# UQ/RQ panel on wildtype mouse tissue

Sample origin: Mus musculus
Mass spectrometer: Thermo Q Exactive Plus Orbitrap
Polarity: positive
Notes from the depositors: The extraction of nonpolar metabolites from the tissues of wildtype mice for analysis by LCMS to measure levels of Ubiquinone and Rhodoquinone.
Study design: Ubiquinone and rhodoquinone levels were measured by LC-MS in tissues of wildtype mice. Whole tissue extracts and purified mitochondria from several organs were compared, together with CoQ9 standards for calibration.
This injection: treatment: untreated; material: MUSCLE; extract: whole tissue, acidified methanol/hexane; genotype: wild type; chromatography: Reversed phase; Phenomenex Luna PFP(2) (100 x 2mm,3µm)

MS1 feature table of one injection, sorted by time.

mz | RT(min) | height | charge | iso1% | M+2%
831.622 | 8.26 | 2.0e4 | - | - | -
972.729 | 8.26 | 2.0e4 | - | - | -
901.692 | 8.26 | 3.2e4 | - | - | -
861.614 | 8.26 | 3.0e4 | - | - | -
879.638 | 8.26 | 3.9e4 | - | - | -
837.603 | 8.26 | 3.5e4 | - | - | -
825.595 | 8.26 | 3.4e4 | - | - | -
969.728 | 8.26 | 3.4e4 | - | - | -
675.503 | 8.26 | 3.3e4 | - | - | -
783.618 | 8.26 | 3.0e4 | - | - | -
786.592 | 8.26 | 2.9e4 | - | - | -
788.597 | 8.26 | 2.9e4 | - | - | -
888.761 | 8.26 | 2.9e4 | - | - | -
639.410 | 8.26 | 2.4e4 | - | - | -
781.607 | 8.26 | 2.2e4 | - | - | -
646.631 | 8.26 | 2.0e4 | - | - | -
804.599 | 8.26 | 1.9e4 | - | - | -
875.632 | 8.26 | 1.9e4 | - | - | -
658.511 | 8.27 | 3.0e4 | - | - | -
877.744 | 8.27 | 2.2e4 | - | - | -
900.776 | 8.27 | 3.2e4 | - | - | -
747.533 | 8.27 | 2.7e4 | - | - | -
948.692 | 8.27 | 2.5e4 | - | - | -
962.726 | 8.27 | 2.4e4 | - | - | -
968.717 | 8.27 | 2.0e4 | - | - | -
699.411 | 8.27 | 2.0e4 | - | - | -
639.424 | 8.28 | 3.0e4 | - | - | -
672.517 | 8.28 | 2.1e4 | - | - | -
810.553 | 8.28 | 2.0e4 | - | - | -
967.706 | 8.28 | 4.6e4 | - | - | -
679.479 | 8.28 | 4.5e4 | - | - | -
942.731 | 8.28 | 4.3e4 | - | - | -
800.571 | 8.28 | 3.5e4 | - | - | -
946.729 | 8.28 | 3.5e4 | - | - | -
961.716 | 8.28 | 3.5e4 | - | - | -
796.662 | 8.28 | 3.3e4 | - | - | -
755.559 | 8.28 | 3.2e4 | 1 | 45 | -
760.577 | 8.28 | 3.2e4 | - | - | -
655.385 | 8.28 | 2.8e4 | 1 | 31 | -
795.626 | 8.28 | 2.8e4 | - | - | -
